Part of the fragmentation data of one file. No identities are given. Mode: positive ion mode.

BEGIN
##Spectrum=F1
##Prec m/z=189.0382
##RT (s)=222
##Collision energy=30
No.|m/z|intensidade
1|55.054|10
2|56.964|14
3|68.049|23
4|69.044|12
5|79.054|10
6|82.064|10
7|83.049|11
8|84.080|36
9|85.064|16
10|91.054|10
11|100.075|25
12|106.065|16
13|107.049|49
14|111.044|9
15|114.017|13
16|114.037|15
17|121.064|12
18|129.102|10
19|130.086|10
20|134.060|100
21|135.044|14
22|144.044|15
23|146.060|9
24|160.022|10
25|161.071|12
26|162.055|18
27|171.055|11
28|189.038|39
END

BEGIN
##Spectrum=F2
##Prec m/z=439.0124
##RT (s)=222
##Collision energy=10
No.|m/z|intensidade
1|269.975|2
2|287.985|5
3|305.996|1
4|359.055|41
5|439.012|100
END

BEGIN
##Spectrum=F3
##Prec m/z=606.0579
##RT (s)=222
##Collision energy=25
No.|m/z|intensidade
1|360.052|7
2|374.040|7
3|375.038|100
4|454.995|5
END

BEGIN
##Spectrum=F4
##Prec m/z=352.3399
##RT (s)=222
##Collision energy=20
No.|m/z|intensidade
1|73.047|12
2|75.026|14
3|77.042|9
4|83.086|4
5|91.058|16
6|93.037|34
7|97.101|7
8|105.073|9
9|111.117|5
10|119.089|9
11|134.060|5
12|145.104|7
13|147.120|5
14|161.136|6
15|176.071|40
16|177.066|6
17|203.183|5
18|227.013|6
19|229.010|12
20|235.083|5
21|259.246|5
22|272.017|5
23|287.986|25
24|305.996|6
25|311.314|5
26|311.966|5
27|329.324|100
28|352.341|24
END

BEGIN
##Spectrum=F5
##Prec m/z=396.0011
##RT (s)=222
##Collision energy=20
No.|m/z|intensidade
1|250.999|28
2|269.010|3
3|308.021|100
END

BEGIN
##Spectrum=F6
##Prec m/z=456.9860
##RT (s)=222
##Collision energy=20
No.|m/z|intensidade
1|226.001|4
2|237.017|4
3|276.017|5
4|331.039|3
5|333.039|100
6|334.037|3
7|377.027|7
END

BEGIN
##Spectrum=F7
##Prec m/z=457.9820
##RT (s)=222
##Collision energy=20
No.|m/z|intensidade
1|306.956|5
2|334.037|100
3|378.026|17
END

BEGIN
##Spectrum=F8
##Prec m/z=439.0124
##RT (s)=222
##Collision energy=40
No.|m/z|intensidade
1|182.013|7
2|200.023|5
3|206.013|5
4|208.028|36
5|224.023|3
6|226.003|15
7|226.039|18
8|244.013|8
9|269.975|16
10|287.985|100
11|305.996|22
12|315.066|4
13|333.076|4
END

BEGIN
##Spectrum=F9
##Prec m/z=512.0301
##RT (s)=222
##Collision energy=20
No.|m/z|intensidade
1|281.008|9
2|299.019|3
3|372.040|100
4|451.997|32
END

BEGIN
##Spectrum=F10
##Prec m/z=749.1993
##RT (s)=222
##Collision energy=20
No.|m/z|intensidade
1|275.991|6
2|397.161|100
3|421.038|9
4|518.181|6
END

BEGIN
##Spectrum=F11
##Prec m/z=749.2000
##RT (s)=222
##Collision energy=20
No.|m/z|intensidade
1|223.144|4
2|275.991|3
3|397.161|100
4|421.038|5
5|518.180|6
END

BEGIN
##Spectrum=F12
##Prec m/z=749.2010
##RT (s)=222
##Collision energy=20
No.|m/z|intensidade
1|152.071|6
2|174.053|3
3|275.991|15
4|397.161|100
5|421.038|21
6|518.182|7
END

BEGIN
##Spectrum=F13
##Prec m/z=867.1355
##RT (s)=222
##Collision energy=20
No.|m/z|intensidade
1|62.078|5
2|171.844|5
3|181.862|6
4|232.267|5
5|245.187|5
6|247.107|7
7|265.302|6
8|275.991|12
9|333.844|5
10|340.755|5
11|367.150|34
12|405.097|15
13|420.028|89
14|423.108|20
15|466.130|7
16|485.054|12
17|492.121|5
18|498.065|8
19|545.090|9
20|556.161|63
21|563.101|18
22|627.899|6
23|636.117|100
24|670.098|5
25|791.492|5
26|855.012|5
27|864.631|6
END

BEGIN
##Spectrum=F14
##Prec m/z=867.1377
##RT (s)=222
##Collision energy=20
No.|m/z|intensidade
1|115.964|6
2|127.107|7
3|174.053|9
4|178.229|16
5|188.820|6
6|243.801|6
7|244.861|6
8|275.992|22
9|346.238|5
10|367.151|17
11|394.442|6
12|405.098|8
13|407.907|7
14|420.027|75
15|423.108|15
16|466.129|6
17|485.057|6
18|498.065|8
19|516.074|7
20|525.772|6
21|545.092|9
22|556.161|54
23|563.101|19
24|579.472|6
25|636.117|100
26|707.609|6
27|853.220|6
28|857.751|6
END

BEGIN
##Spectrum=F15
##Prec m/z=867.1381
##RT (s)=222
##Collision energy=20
No.|m/z|intensidade
1|103.924|4
2|153.041|6
3|200.141|5
4|219.932|6
5|247.107|7
6|275.991|14
7|296.316|5
8|367.151|25
9|380.956|5
10|405.098|18
11|408.251|5
12|420.027|81
13|423.108|11
14|457.550|5
15|459.309|5
16|466.128|13
17|485.055|14
18|498.064|12
19|502.849|5
20|516.076|7
21|533.929|6
22|545.092|14
23|556.160|62
24|563.099|22
25|636.117|100
26|640.373|5
27|646.292|5
28|718.759|5
END

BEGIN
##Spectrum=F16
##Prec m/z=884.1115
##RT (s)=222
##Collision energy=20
No.|m/z|intensidade
1|109.108|4
2|150.156|4
3|152.071|12
4|162.122|4
5|167.057|5
6|201.088|4
7|228.742|4
8|252.216|4
9|269.978|5
10|287.986|5
11|323.107|9
12|367.150|12
13|402.000|4
14|414.098|13
15|419.026|11
16|421.069|9
17|422.071|20
18|455.125|17
19|460.049|100
20|460.087|5
21|477.029|8
22|494.055|48
23|529.144|32
24|531.123|7
25|573.132|7
26|609.101|39
27|653.090|18
28|739.446|4
END

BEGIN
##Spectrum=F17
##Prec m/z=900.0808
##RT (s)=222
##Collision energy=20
No.|m/z|intensidade
1|73.018|5
2|130.902|3
3|152.071|8
4|178.215|8
5|179.143|4
6|202.025|4
7|243.231|3
8|275.992|7
9|320.034|25
10|334.331|5
11|339.172|4
12|349.850|4
13|367.152|5
14|394.053|100
15|404.280|5
16|438.044|29
17|545.117|8
18|587.625|5
19|611.058|5
20|662.710|5
21|695.400|6
22|799.380|5
23|865.786|5
END

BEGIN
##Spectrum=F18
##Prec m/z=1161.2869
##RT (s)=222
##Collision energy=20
No.|m/z|intensidade
1|99.918|4
2|138.120|3
3|167.056|4
4|181.849|3
5|210.981|3
6|247.108|4
7|275.991|4
8|279.174|4
9|367.150|100
10|483.830|4
11|564.586|4
12|601.892|4
13|701.853|3
14|790.526|3
15|901.676|4
16|1006.010|4
END

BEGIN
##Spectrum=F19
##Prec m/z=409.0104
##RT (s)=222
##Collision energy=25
No.|m/z|intensidade
1|167.057|3
2|226.015|58
3|226.999|6
4|232.133|4
5|244.026|49
6|251.995|11
7|268.023|3
8|269.021|100
9|270.005|3
10|287.032|5
11|287.985|16
12|306.956|13
13|348.978|12
14|349.010|7
END

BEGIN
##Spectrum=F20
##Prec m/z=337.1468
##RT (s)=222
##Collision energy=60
No.|m/z|intensidade
1|56.965|100
2|70.065|5
3|84.081|5
4|85.029|4
5|90.948|4
6|110.035|4
7|112.021|4
8|123.153|4
9|124.039|5
10|134.973|4
11|140.013|13
12|144.044|7
13|145.017|5
14|149.046|9
15|161.079|4
16|162.055|67
17|163.028|11
18|167.056|5
19|197.035|6
20|206.906|4
21|218.905|8
22|223.014|19
23|225.820|4
24|238.986|5
25|241.024|81
26|248.927|4
27|259.035|27
28|267.001|11
END

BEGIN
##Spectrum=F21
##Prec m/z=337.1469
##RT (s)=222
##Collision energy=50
No.|m/z|intensidade
1|56.965|48
2|70.065|4
3|116.963|4
4|124.039|4
5|145.017|6
6|149.045|4
7|160.076|5
8|161.079|4
9|162.055|35
10|163.027|19
11|167.056|4
12|218.905|6
13|223.014|31
14|241.024|100
15|256.997|4
16|259.035|37
17|267.001|11
18|337.147|18
END

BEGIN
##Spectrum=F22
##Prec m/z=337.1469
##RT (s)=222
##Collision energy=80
No.|m/z|intensidade
1|56.965|100
2|72.937|5
3|84.081|4
4|89.038|3
5|90.948|7
6|97.991|3
7|116.049|3
8|116.966|4
9|118.963|4
10|140.013|4
11|144.044|14
12|162.055|14
13|164.916|3
14|181.965|3
15|188.895|6
16|241.024|5
END

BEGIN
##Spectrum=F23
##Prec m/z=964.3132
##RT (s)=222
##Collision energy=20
No.|m/z|intensidade
1|247.108|6
2|367.150|100
END

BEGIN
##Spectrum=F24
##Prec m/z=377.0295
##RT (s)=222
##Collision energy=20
No.|m/z|intensidade
1|182.013|4
2|200.023|19
3|226.002|23
4|244.013|100
5|262.024|4
6|307.060|54
7|320.008|3
8|333.040|10
9|377.030|38
END

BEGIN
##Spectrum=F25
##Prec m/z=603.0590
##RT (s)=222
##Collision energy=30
No.|m/z|intensidade
1|134.060|5
2|303.957|3
3|357.053|5
4|372.039|100
5|390.049|4
END

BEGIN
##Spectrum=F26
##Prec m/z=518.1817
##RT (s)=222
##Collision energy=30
No.|m/z|intensidade
1|134.061|3
2|162.128|14
3|177.139|5
4|179.155|10
5|223.145|46
6|251.139|32
7|279.134|4
8|287.986|12
9|318.135|4
10|334.037|4
11|334.129|11
12|336.145|7
13|351.156|6
14|353.172|4
15|397.161|100
16|421.039|8
END

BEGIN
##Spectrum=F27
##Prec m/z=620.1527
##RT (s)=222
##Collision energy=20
No.|m/z|intensidade
1|367.150|10
2|374.040|6
3|389.132|100
END

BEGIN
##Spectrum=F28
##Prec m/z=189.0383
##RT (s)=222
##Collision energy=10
No.|m/z|intensidade
1|147.055|1
2|170.081|1
3|189.038|100
END

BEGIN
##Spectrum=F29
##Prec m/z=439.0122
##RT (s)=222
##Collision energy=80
No.|m/z|intensidade
1|56.965|16
2|83.976|4
3|97.992|6
4|116.002|11
5|134.013|8
6|148.991|8
7|166.018|3
8|167.002|23
9|180.033|4
10|184.028|5
11|185.012|16
12|190.018|18
13|208.028|100
14|226.039|33
END

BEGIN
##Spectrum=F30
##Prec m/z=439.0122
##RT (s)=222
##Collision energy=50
No.|m/z|intensidade
1|97.992|3
2|116.002|8
3|134.013|8
4|134.060|3
5|182.013|13
6|200.023|12
7|206.013|7
8|208.028|100
9|224.023|6
10|226.003|7
11|226.039|60
12|244.013|4
13|269.974|7
14|287.985|51
15|305.996|15
END

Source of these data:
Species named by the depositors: Homo sapiens
Dataset: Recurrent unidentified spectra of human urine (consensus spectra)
